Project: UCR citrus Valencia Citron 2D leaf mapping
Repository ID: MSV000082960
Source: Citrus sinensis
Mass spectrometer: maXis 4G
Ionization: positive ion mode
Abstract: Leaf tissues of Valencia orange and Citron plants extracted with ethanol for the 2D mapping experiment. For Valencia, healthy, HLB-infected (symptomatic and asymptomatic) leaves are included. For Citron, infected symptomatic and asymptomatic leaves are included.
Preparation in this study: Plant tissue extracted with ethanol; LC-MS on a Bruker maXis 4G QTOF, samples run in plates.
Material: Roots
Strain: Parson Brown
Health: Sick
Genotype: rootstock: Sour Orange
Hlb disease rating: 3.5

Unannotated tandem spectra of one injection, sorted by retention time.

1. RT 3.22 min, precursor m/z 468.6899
# very strong (above 60% of base peak)
468.6960
# strong (25-60%)
130.0659 / 460.1750
# medium (5-25%)
217.0328 / 271.0531 / 289.0590 / 305.0663 / 390.6553 / 404.1766 / 454.7001 / 455.6952 / 457.2137 / 460.6870 / 467.1838

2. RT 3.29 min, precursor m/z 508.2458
# very strong (above 60% of base peak)
508.2485
# strong (25-60%)
86.0965
# medium (5-25%)
130.0643 / 242.1219 / 260.0988 / 279.1286 / 289.0604 / 324.1435 / 387.1885 / 403.1737 / 464.2014 / 483.1737 / 499.7528 / 505.1192

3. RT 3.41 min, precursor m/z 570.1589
# very strong (above 60% of base peak)
404.0917 / 552.1465
# strong (25-60%)
147.0445 / 180.0490 / 226.0530 / 275.0518
# medium (5-25%)
130.0506 / 177.0324 / 179.0255 / 337.1047 / 405.0975 / 406.0944 / 553.1600 / 570.1515

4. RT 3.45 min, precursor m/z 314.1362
# very strong (above 60% of base peak)
149.0585 / 264.0524
# strong (25-60%)
199.1092 / 312.1601 / 314.1390
# medium (5-25%)
108.0826 / 173.0072 / 183.0302 / 189.0541 / 207.0809 / 222.0911 / 224.9302 / 274.0552 / 287.9410

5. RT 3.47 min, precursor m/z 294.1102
# very strong (above 60% of base peak)
294.1128
# medium (5-25%)
166.9860 / 172.0727 / 180.0463 / 189.0051 / 189.0566 / 193.0980 / 216.0231 / 216.9810 / 230.9034 / 255.0367 / 270.9694 / 274.1401 / 280.8775

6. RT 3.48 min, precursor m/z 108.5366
# very strong (above 60% of base peak)
96.0099
# strong (25-60%)
79.0567 / 87.0050 / 95.0160 / 98.0285
# medium (5-25%)
86.0081 / 100.9446

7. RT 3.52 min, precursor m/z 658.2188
# very strong (above 60% of base peak)
485.1888 / 635.1998
# strong (25-60%)
371.1609 / 467.1761 / 589.1897 / 617.1859 / 636.2073
# medium (5-25%)
327.1610 / 377.1669 / 468.1817 / 486.1883 / 503.2024 / 590.2018 / 607.2134

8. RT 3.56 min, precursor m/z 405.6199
# very strong (above 60% of base peak)
207.0639
# strong (25-60%)
105.0343 / 147.0410 / 175.0374 / 237.0333 / 279.0389 / 294.0692 / 403.1761
# medium (5-25%)
132.0218 / 158.9945 / 202.0102 / 219.0278 / 269.8342 / 300.0910

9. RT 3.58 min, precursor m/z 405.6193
# very strong (above 60% of base peak)
207.0637
# strong (25-60%)
97.0657 / 147.0436 / 175.0368 / 229.0838 / 261.0280 / 279.0451 / 294.0753 / 315.1274 / 357.7201 / 377.1306 / 386.1310 / 387.1362 / 393.1143

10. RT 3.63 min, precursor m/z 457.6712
# very strong (above 60% of base peak)
457.6710
# medium (5-25%)
130.0650 / 170.0602 / 409.1618 / 421.6780 / 448.6647
# weak (below 5%)
328.0982 / 343.1441 / 399.6658 / 400.1695 / 408.6666 / 412.6725 / 442.6638 / 449.1804

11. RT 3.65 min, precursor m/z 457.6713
# very strong (above 60% of base peak)
457.6740
# medium (5-25%)
130.0641
# weak (below 5%)
213.1179 / 229.0974 / 239.0061 / 274.9396 / 294.2361 / 356.1028 / 358.0932 / 383.9225 / 408.6705 / 421.6802 / 422.1761 / 455.8795

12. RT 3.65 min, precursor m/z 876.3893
# very strong (above 60% of base peak)
876.3880
# medium (5-25%)
159.0918 / 233.1295 / 261.1220 / 313.1339 / 324.0667 / 346.2098 / 359.1227 / 374.2110 / 405.1882 / 519.1314 / 571.2476 / 616.2854 / 858.3741

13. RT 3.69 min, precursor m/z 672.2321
# very strong (above 60% of base peak)
649.2216
# strong (25-60%)
439.1792 / 457.1912 / 545.2111 / 603.2181 / 631.2040 / 650.2224
# medium (5-25%)
393.1717 / 395.1910 / 481.1898 / 525.1772 / 546.2036 / 587.2150 / 621.2250

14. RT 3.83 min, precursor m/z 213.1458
# very strong (above 60% of base peak)
213.1468
# medium (5-25%)
84.9599 / 111.0473 / 113.0283 / 125.9805 / 143.9962 / 169.0132 / 180.0224 / 181.0733 / 184.0565 / 195.1223
# weak (below 5%)
84.0514 / 159.1165 / 208.9406

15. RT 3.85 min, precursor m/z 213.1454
# very strong (above 60% of base peak)
213.1461
# medium (5-25%)
81.0355 / 84.9597 / 102.9711 / 124.9735 / 125.9878 / 127.1206 / 133.9761 / 142.9880 / 172.9667 / 179.0356 / 179.9659 / 189.0513 / 201.0458

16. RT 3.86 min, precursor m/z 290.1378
# very strong (above 60% of base peak)
245.0795
# medium (5-25%)
130.0684 / 155.0193 / 158.9972 / 203.0701 / 206.1003 / 227.0769 / 230.9473 / 233.1006 / 237.0827 / 246.0804 / 251.9348 / 271.0666 / 275.0762

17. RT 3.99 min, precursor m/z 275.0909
# very strong (above 60% of base peak)
205.0511 / 275.0940
# strong (25-60%)
234.9526 / 252.9623 / 257.0803
# medium (5-25%)
177.0468 / 197.0576 / 202.0942 / 206.0557 / 214.0613 / 225.9958 / 242.0836 / 250.9263 / 258.0839

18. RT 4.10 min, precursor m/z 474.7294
# very strong (above 60% of base peak)
474.7297
# weak (below 5%)
99.9846 / 195.1075 / 273.1258 / 286.1238 / 324.1375 / 341.1814 / 342.0904 / 389.2123 / 418.4070 / 418.8571 / 451.7355 / 459.7328 / 460.7284

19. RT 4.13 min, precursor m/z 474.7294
# very strong (above 60% of base peak)
474.7303
# medium (5-25%)
460.7321 / 465.7330 / 466.2245
# weak (below 5%)
183.0570 / 236.0925 / 314.1262 / 315.6711 / 348.9013 / 452.2202 / 459.7271 / 460.2239 / 461.7175 / 466.7271

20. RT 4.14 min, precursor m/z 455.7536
# very strong (above 60% of base peak)
86.0975
# medium (5-25%)
230.7541 / 233.0407 / 242.1155 / 267.1059 / 277.1709 / 323.1611 / 339.1678 / 360.1680 / 403.8488 / 406.2231 / 406.8257 / 410.2376 / 427.4889

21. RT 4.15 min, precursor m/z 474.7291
# very strong (above 60% of base peak)
474.7302
# medium (5-25%)
465.7205
# weak (below 5%)
203.0757 / 243.0979 / 269.0575 / 339.9057 / 349.0738 / 374.1824 / 411.2019 / 442.8889 / 451.7306 / 459.7260 / 466.2388 / 473.2239

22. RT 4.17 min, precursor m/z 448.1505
# very strong (above 60% of base peak)
396.1455
# strong (25-60%)
426.1587
# medium (5-25%)
219.0210 / 261.0260 / 279.0414 / 281.9630 / 297.1847 / 323.1756 / 324.1287 / 352.9466 / 369.2017 / 408.8234 / 426.6539 / 426.6929

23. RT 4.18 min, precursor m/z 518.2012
# very strong (above 60% of base peak)
224.1067
# strong (25-60%)
242.1146
# medium (5-25%)
105.0346 / 225.1060 / 243.1185
# weak (below 5%)
106.0362 / 152.0751 / 187.0804 / 284.0924 / 328.9758 / 377.1193 / 437.1751 / 468.2563 / 471.9680

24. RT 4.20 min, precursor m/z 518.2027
# very strong (above 60% of base peak)
224.1084
# strong (25-60%)
242.1169
# medium (5-25%)
105.0294 / 187.0404 / 203.2247 / 225.1214 / 229.0655 / 242.0818 / 313.1313 / 350.8474 / 354.8335 / 467.7467 / 507.5036 / 516.1403

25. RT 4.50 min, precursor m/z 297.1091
# very strong (above 60% of base peak)
297.1068
# medium (5-25%)
99.0774 / 122.0645 / 146.1059 / 158.9279 / 163.0372 / 189.0526 / 235.0934 / 238.0377 / 240.0667 / 254.9082 / 264.0896 / 269.9200 / 270.0494

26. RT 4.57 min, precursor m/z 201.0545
# very strong (above 60% of base peak)
169.0332 / 178.0358 / 201.0554
# strong (25-60%)
170.0677 / 176.9802 / 187.0439
# medium (5-25%)
151.0231 / 158.9644 / 160.0263 / 171.0760 / 180.0184 / 184.0591 / 194.9849 / 198.0647

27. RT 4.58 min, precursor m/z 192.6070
# very strong (above 60% of base peak)
160.0283 / 178.0407
# strong (25-60%)
169.0352 / 190.0553
# medium (5-25%)
115.0531 / 129.0266 / 135.0486 / 142.0830 / 146.0341 / 155.0333 / 158.0396 / 172.0930 / 187.0424 / 191.0153

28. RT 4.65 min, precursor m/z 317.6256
# very strong (above 60% of base peak)
283.1012
# strong (25-60%)
238.1041 / 243.0956 / 295.1097
# medium (5-25%)
97.9909 / 213.0868 / 220.0925 / 229.0994 / 234.0935 / 252.0981 / 261.1055 / 265.0899 / 269.1027 / 274.0968

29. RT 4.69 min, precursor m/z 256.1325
# very strong (above 60% of base peak)
135.0820 / 205.0496
# strong (25-60%)
105.0346 / 187.0393 / 189.0549 / 201.0526 / 217.0481 / 217.0851 / 234.9503 / 243.0697 / 250.9372 / 252.9506
# medium (5-25%)
117.0724 / 167.0043

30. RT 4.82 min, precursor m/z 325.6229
# very strong (above 60% of base peak)
170.0491 / 239.0690 / 282.0937 / 291.1065 / 293.0849 / 301.1226
# strong (25-60%)
113.9617 / 161.1024 / 171.0726 / 263.9135 / 269.0897 / 285.1104 / 302.0933 / 312.0851

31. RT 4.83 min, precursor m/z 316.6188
# very strong (above 60% of base peak)
282.0944
# medium (5-25%)
149.0583 / 273.0878 / 282.0624 / 283.0961 / 291.0978 / 294.0996
# weak (below 5%)
187.0758 / 195.1195 / 197.0936 / 224.0879 / 251.0895 / 260.0941 / 271.0707

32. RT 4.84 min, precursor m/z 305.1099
# very strong (above 60% of base peak)
282.0919
# medium (5-25%)
117.0279 / 155.0733 / 169.0974 / 173.0552 / 200.0774 / 215.0806 / 251.1531 / 266.1198 / 273.0949 / 291.1024 / 294.1035 / 296.1203 / 303.1005

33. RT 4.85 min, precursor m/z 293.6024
# very strong (above 60% of base peak)
282.0919
# strong (25-60%)
175.1227
# medium (5-25%)
139.0196 / 151.0751 / 158.9755 / 174.0586 / 183.0329 / 193.0176 / 209.0845 / 224.0892 / 227.0199 / 227.0902 / 273.2339 / 281.1094

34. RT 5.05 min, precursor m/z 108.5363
# very strong (above 60% of base peak)
98.5126
# medium (5-25%)
96.0074 / 97.5162 / 106.0123

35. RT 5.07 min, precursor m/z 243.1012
# very strong (above 60% of base peak)
131.0515 / 189.0520 / 201.0560 / 227.0793
# strong (25-60%)
137.0298 / 175.0382 / 182.1265 / 187.0266 / 188.0769 / 197.0557 / 215.0364 / 239.9325
# medium (5-25%)
143.0461 / 173.0619

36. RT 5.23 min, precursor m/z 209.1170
# very strong (above 60% of base peak)
168.0779 / 194.0947 / 209.1192
# strong (25-60%)
184.9702
# medium (5-25%)
84.9634 / 125.9853 / 133.0267 / 153.0578 / 166.9996 / 176.0409 / 177.0838 / 179.0683 / 185.9702 / 195.0987

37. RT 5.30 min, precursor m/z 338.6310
# very strong (above 60% of base peak)
98.9756 / 116.9857 / 234.0904 / 243.0979 / 337.1011
# strong (25-60%)
134.9962 / 158.0117 / 176.0212 / 216.1124 / 229.1011 / 252.1005 / 273.1093 / 304.1025
# medium (5-25%)
153.0052

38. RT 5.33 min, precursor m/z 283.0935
# very strong (above 60% of base peak)
283.0957
# medium (5-25%)
135.0015 / 165.1270 / 194.9301 / 201.1697 / 243.0904 / 264.1062
# weak (below 5%)
182.0525 / 193.0492 / 200.0795 / 264.1400 / 269.9203 / 270.0471 / 273.0750

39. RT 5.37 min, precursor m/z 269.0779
# very strong (above 60% of base peak)
229.0865 / 266.0680
# strong (25-60%)
185.0593 / 213.0531 / 251.0682 / 258.0847 / 260.0717 / 266.3009 / 267.0608 / 269.0747
# medium (5-25%)
208.0045 / 211.0736 / 249.0901 / 267.0847

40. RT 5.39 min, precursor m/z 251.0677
# very strong (above 60% of base peak)
251.0676
# weak (below 5%)
244.0968

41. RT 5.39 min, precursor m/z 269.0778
# very strong (above 60% of base peak)
229.0897 / 251.0637 / 269.0812
# strong (25-60%)
185.0606 / 259.0868 / 266.0711
# medium (5-25%)
164.0636 / 201.0849 / 211.0795 / 213.0600 / 214.0567 / 233.0156 / 241.0812 / 266.2540

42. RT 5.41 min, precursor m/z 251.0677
# very strong (above 60% of base peak)
251.0676
# weak (below 5%)
161.1048

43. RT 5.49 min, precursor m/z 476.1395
# very strong (above 60% of base peak)
251.0681
# strong (25-60%)
229.0861 / 269.0782 / 371.1047
# medium (5-25%)
252.0710 / 257.0652 / 266.0703 / 275.0751 / 303.0546 / 362.1012 / 365.1074 / 380.1097 / 476.1407
# weak (below 5%)
230.0897

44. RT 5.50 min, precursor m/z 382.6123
# very strong (above 60% of base peak)
371.1054
# strong (25-60%)
266.0704 / 380.1095
# medium (5-25%)
175.0397 / 229.0873 / 257.0654 / 275.0761 / 303.0561 / 362.1015 / 372.1062
# weak (below 5%)
213.0576 / 248.0561 / 285.0429 / 321.0676

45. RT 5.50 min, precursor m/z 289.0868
# very strong (above 60% of base peak)
266.0703 / 275.0761
# medium (5-25%)
155.0856 / 175.0382 / 211.0732 / 229.0865 / 248.0600 / 251.0689 / 257.0642 / 267.0718 / 276.0807 / 278.0796 / 285.0430 / 287.0852

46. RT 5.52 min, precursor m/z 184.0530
# very strong (above 60% of base peak)
161.0352 / 170.0423
# medium (5-25%)
106.0243 / 124.0388 / 147.0393 / 152.0299 / 155.0863 / 157.0634 / 159.9680 / 163.0359 / 169.0648 / 173.0488 / 179.0470 / 182.0535

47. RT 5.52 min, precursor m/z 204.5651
# very strong (above 60% of base peak)
160.0179 / 193.0567
# strong (25-60%)
148.1254 / 159.1288 / 161.0365 / 172.0275 / 175.0386 / 183.0298 / 184.0601 / 192.0406
# medium (5-25%)
152.0245 / 155.0870 / 170.0412 / 178.0249

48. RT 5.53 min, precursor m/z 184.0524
# very strong (above 60% of base peak)
161.0366 / 170.0403
# medium (5-25%)
107.9468 / 115.0310 / 147.0333 / 172.9570 / 177.9780 / 179.0475 / 182.0488 / 184.0543
# weak (below 5%)
133.0324 / 143.0286 / 152.0297 / 156.9656

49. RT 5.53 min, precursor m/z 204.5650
# very strong (above 60% of base peak)
131.9700 / 160.0208 / 161.0361 / 169.0220 / 183.0318
# strong (25-60%)
108.9550 / 146.9598 / 167.0723 / 172.0235 / 178.0576 / 182.0469 / 185.0606 / 191.0464 / 192.0397

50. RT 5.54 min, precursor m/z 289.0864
# very strong (above 60% of base peak)
275.0758
# strong (25-60%)
266.0707
# medium (5-25%)
175.0376 / 213.0528 / 229.0886 / 251.0699 / 257.0661 / 258.0693 / 269.0768 / 273.0684 / 276.0775
# weak (below 5%)
152.0253 / 248.0547 / 287.0834

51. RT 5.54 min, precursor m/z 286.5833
# very strong (above 60% of base peak)
266.0712 / 275.0766
# strong (25-60%)
229.0859 / 230.0829 / 257.0686
# medium (5-25%)
134.0603 / 161.0349 / 175.0383 / 181.0871 / 211.0757 / 212.0721 / 213.0543 / 273.0775 / 285.0416

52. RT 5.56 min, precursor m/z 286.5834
# very strong (above 60% of base peak)
230.0811 / 275.0741
# strong (25-60%)
229.0875 / 266.0710
# medium (5-25%)
121.0866 / 134.0592 / 141.0668 / 161.0370 / 175.0380 / 184.0741 / 212.0698 / 230.0273 / 231.0851 / 266.9220

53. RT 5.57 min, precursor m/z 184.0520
# very strong (above 60% of base peak)
161.0358 / 170.0395
# strong (25-60%)
152.0304
# medium (5-25%)
97.9693 / 109.9481 / 128.0615 / 131.9719 / 142.9922 / 143.9929 / 159.9697 / 162.0258 / 168.0606 / 179.0473 / 182.0514

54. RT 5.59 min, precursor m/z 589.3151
# very strong (above 60% of base peak)
361.2312
# strong (25-60%)
259.1722 / 266.0704 / 371.1064 / 476.1363
# medium (5-25%)
81.0296 / 125.0547 / 229.0876 / 303.0518 / 362.0976 / 362.2353 / 372.1040 / 380.1143 / 477.1378

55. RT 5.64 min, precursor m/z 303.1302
# very strong (above 60% of base peak)
240.1111 / 249.1134
# strong (25-60%)
155.0371 / 189.0712 / 191.0850 / 200.0714 / 209.0846 / 219.0864 / 262.1051 / 269.0698 / 272.0566 / 286.0711 / 288.0845 / 290.0756

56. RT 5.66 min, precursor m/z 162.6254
# very strong (above 60% of base peak)
131.0618 / 141.0947 / 148.1022
# strong (25-60%)
119.0618 / 121.0899 / 125.9884 / 135.0946 / 144.0991 / 147.0910 / 149.1103 / 150.0445 / 159.0504 / 159.1024 / 160.0919

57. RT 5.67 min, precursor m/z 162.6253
# very strong (above 60% of base peak)
123.0438 / 123.0969 / 131.0589 / 140.1036 / 141.0926 / 148.1087 / 150.0974 / 154.1094 / 161.0130 / 161.0359
# strong (25-60%)
107.0630 / 122.0982 / 143.9894 / 147.0887

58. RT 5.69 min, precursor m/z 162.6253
# very strong (above 60% of base peak)
133.0405 / 133.9818 / 142.9844 / 149.0929 / 149.1128
# strong (25-60%)
119.9708 / 143.9915 / 158.9883 / 160.0108

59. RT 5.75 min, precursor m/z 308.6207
# very strong (above 60% of base peak)
234.0920 / 243.0976
# strong (25-60%)
204.0645 / 229.1004 / 252.1002 / 274.0994
# medium (5-25%)
181.0704 / 195.0582 / 212.1029 / 225.0909 / 228.0918 / 256.0938 / 265.0950 / 283.1015

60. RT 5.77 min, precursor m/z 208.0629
# very strong (above 60% of base peak)
185.0474 / 194.0501
# strong (25-60%)
208.0620
# medium (5-25%)
119.9499 / 147.0235 / 158.0272 / 162.0255 / 176.0427 / 185.1576 / 197.0571 / 198.0678 / 199.0584 / 200.0470 / 206.0528

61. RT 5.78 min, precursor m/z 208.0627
# very strong (above 60% of base peak)
185.0470 / 194.0534
# strong (25-60%)
208.0597
# medium (5-25%)
138.0189 / 152.0616 / 161.0180 / 170.0242 / 183.0471 / 185.1805 / 197.0551 / 199.0591 / 200.0460 / 202.9734 / 206.0598

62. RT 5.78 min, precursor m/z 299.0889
# very strong (above 60% of base peak)
281.0778 / 288.0823 / 299.0928
# strong (25-60%)
212.2286 / 213.0619 / 227.0619 / 241.0839 / 257.0618 / 260.1031 / 277.0653 / 287.0814 / 289.0725 / 297.0998
# medium (5-25%)
229.0470

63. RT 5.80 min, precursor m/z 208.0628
# very strong (above 60% of base peak)
185.0486 / 194.0510 / 208.0648
# medium (5-25%)
143.0797 / 146.0298 / 167.0371 / 170.0254 / 171.0794 / 176.0397 / 184.9649 / 197.0592 / 198.0672 / 199.0522 / 200.0490

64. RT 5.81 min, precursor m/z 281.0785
# very strong (above 60% of base peak)
281.0775
# strong (25-60%)
181.0894 / 196.1119
# medium (5-25%)
180.0784 / 266.1542
# weak (below 5%)
168.0797 / 179.1590 / 183.9297 / 192.0886 / 194.0982 / 195.1107 / 224.1054 / 238.1560 / 271.0812

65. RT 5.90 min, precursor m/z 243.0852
# very strong (above 60% of base peak)
175.0392 / 227.0694
# strong (25-60%)
113.9612 / 189.0190 / 228.0757
# medium (5-25%)
85.0648 / 116.0046 / 131.9671 / 189.0557 / 199.0776 / 201.0520 / 217.0838 / 229.0727 / 232.0741

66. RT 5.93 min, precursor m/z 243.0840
# very strong (above 60% of base peak)
175.0371
# strong (25-60%)
189.0509 / 217.0822 / 227.0719
# medium (5-25%)
97.9910 / 145.0669 / 147.0452 / 187.0400 / 198.0473 / 199.0418 / 215.1070 / 230.9163 / 241.0434 / 241.0748

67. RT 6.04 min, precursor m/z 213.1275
# very strong (above 60% of base peak)
213.1238
# strong (25-60%)
177.0510 / 198.1042
# medium (5-25%)
137.1347 / 153.0740 / 165.0703 / 168.0437 / 170.0708 / 172.0517 / 172.0900 / 182.1048 / 183.0798 / 185.0919 / 187.1171

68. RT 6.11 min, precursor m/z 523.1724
# very strong (above 60% of base peak)
265.0830
# medium (5-25%)
266.0863 / 281.0777 / 299.0880
# weak (below 5%)
259.0960 / 260.0994 / 261.1023 / 282.0811 / 283.0918 / 288.0857 / 399.1161

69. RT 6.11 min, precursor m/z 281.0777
# very strong (above 60% of base peak)
281.0780
# weak (below 5%)
279.0754

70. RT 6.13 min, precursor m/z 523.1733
# very strong (above 60% of base peak)
265.0833
# medium (5-25%)
266.0864 / 281.0782 / 299.0880
# weak (below 5%)
259.0961 / 260.0989 / 261.1040 / 262.1060 / 282.0827 / 296.0813 / 333.0654 / 401.1249 / 416.1231

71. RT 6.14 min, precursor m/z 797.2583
# very strong (above 60% of base peak)
281.0783
# strong (25-60%)
299.0888 / 539.1685
# medium (5-25%)
282.0825 / 536.1610 / 540.1724
# weak (below 5%)
300.0931 / 416.1240 / 536.6643 / 537.1644

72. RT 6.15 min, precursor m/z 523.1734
# very strong (above 60% of base peak)
265.0832
# medium (5-25%)
266.0865 / 281.0777
# weak (below 5%)
259.0938 / 267.0913 / 282.0825 / 299.0886 / 521.1524

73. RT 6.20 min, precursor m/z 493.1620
# very strong (above 60% of base peak)
265.0824
# strong (25-60%)
468.1058
# medium (5-25%)
182.1089 / 251.0677 / 259.0920 / 266.0904 / 267.0955 / 269.0793 / 386.1166 / 436.0837 / 447.8327 / 448.4791 / 451.1049 / 469.1120

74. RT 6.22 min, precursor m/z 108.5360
# very strong (above 60% of base peak)
86.0050 / 87.0039 / 90.9453 / 96.0087 / 105.0183

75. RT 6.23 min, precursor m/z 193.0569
# very strong (above 60% of base peak)
161.0357 / 193.0532
# strong (25-60%)
123.9699 / 133.0393 / 134.0131 / 143.0286 / 161.0065 / 170.0381 / 183.0760
# medium (5-25%)
129.0672 / 135.0491 / 173.9296 / 179.0488 / 191.0471

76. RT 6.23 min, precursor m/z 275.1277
# very strong (above 60% of base peak)
176.0457 / 204.0421 / 219.0625 / 275.1236
# strong (25-60%)
205.0432 / 234.9491
# medium (5-25%)
152.0274 / 177.0461 / 205.0157 / 220.0693 / 229.0782 / 235.9510 / 236.9992 / 250.9374

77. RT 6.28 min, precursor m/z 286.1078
# very strong (above 60% of base peak)
286.1103
# medium (5-25%)
178.0531 / 202.0588 / 213.0551 / 228.0664 / 229.0837 / 241.0725 / 242.0839 / 255.0821 / 265.0801 / 270.0772 / 271.0870 / 272.0923 / 275.0740

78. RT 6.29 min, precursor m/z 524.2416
# very strong (above 60% of base peak)
280.1303
# medium (5-25%)
267.0983 / 281.1344
# weak (below 5%)
268.1027 / 298.1457

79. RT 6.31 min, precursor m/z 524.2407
# very strong (above 60% of base peak)
267.0989 / 280.1314
# medium (5-25%)
268.1019 / 281.0778 / 281.1321 / 282.1427 / 299.0902
# weak (below 5%)
189.0567 / 259.0999 / 282.0825 / 283.0687 / 298.1381 / 378.1302 / 402.1494

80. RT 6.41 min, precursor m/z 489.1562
# very strong (above 60% of base peak)
203.0695 / 245.0800
# medium (5-25%)
175.0383 / 187.0408 / 203.0360 / 204.0743 / 246.0869 / 259.1024 / 265.0843 / 272.0566 / 273.0639 / 428.8621 / 486.1547
# weak (below 5%)
191.0346

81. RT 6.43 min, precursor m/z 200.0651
# very strong (above 60% of base peak)
177.0507 / 191.0643 / 200.0636
# strong (25-60%)
98.0521 / 176.0399 / 176.9731 / 186.0523
# medium (5-25%)
114.9739 / 145.0701 / 150.0480 / 158.9746 / 180.0564 / 180.9449 / 183.0817

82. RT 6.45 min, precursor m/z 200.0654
# very strong (above 60% of base peak)
177.0468 / 186.0536 / 189.0487 / 200.0656
# strong (25-60%)
141.0897 / 153.0200 / 162.1012 / 167.0293 / 175.9402 / 176.9800 / 184.9548 / 185.0491 / 191.0604 / 194.0558

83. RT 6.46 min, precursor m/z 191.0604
# very strong (above 60% of base peak)
177.0510
# medium (5-25%)
117.0720 / 139.0225 / 139.0526 / 147.0410 / 150.0122 / 154.0795 / 161.0325 / 167.0826 / 171.0705 / 176.0397 / 177.2177 / 181.2338 / 186.0552

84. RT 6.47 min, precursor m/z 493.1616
# very strong (above 60% of base peak)
251.0674 / 265.0821
# strong (25-60%)
184.0742 / 252.0692
# medium (5-25%)
263.1608 / 264.0970 / 266.0734 / 266.0901 / 269.0778 / 270.0872 / 283.1003 / 290.0904 / 432.6647 / 432.9602

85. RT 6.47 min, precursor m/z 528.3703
# very strong (above 60% of base peak)
528.3657
# medium (5-25%)
105.0337 / 131.0503 / 149.0053 / 254.1217 / 288.0816 / 299.0452 / 303.1878 / 305.0177 / 348.9833 / 389.0959 / 451.3210 / 451.3536 / 482.7806

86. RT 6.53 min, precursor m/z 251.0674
# very strong (above 60% of base peak)
235.2042
# strong (25-60%)
97.0982 / 245.1080
# medium (5-25%)
109.1026 / 111.1140 / 149.0228 / 152.0211 / 164.0864 / 178.0781 / 200.9447 / 217.1971 / 218.0921 / 229.0436 / 246.1095

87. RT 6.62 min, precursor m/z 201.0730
# very strong (above 60% of base peak)
178.0583
# strong (25-60%)
187.0631 / 201.0742
# medium (5-25%)
113.0138 / 115.0518 / 140.0306 / 145.1003 / 146.9579 / 153.0696 / 161.0300 / 169.0960 / 176.0577 / 178.2144 / 195.0462

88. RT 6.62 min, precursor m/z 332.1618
# very strong (above 60% of base peak)
245.1161 / 332.1573
# strong (25-60%)
149.0589
# medium (5-25%)
84.9577 / 127.0336 / 143.0881 / 159.0479 / 185.0293 / 229.0805 / 281.0902 / 288.0858 / 289.0946 / 299.1004 / 329.1220

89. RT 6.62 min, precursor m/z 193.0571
# very strong (above 60% of base peak)
178.0585 / 187.0634
# strong (25-60%)
190.0659
# medium (5-25%)
86.9187 / 169.0497 / 171.0528 / 178.2264 / 181.0644
# weak (below 5%)
151.9395 / 160.0464 / 169.1618 / 179.0500 / 182.0447 / 188.0455

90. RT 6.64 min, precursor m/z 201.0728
# very strong (above 60% of base peak)
178.0573
# strong (25-60%)
187.0625 / 201.0704
# medium (5-25%)
149.0415 / 169.0490 / 185.0600 / 190.0603 / 190.2174 / 192.0211 / 192.0682 / 192.2042
# weak (below 5%)
158.0594 / 179.0554 / 186.0317

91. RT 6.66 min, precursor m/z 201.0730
# very strong (above 60% of base peak)
178.0560 / 187.0625
# strong (25-60%)
201.0713
# medium (5-25%)
130.1658 / 145.0267 / 159.0490 / 169.0514 / 172.1583 / 178.0914 / 192.0718
# weak (below 5%)
147.0367 / 151.0422 / 160.0485 / 173.0436
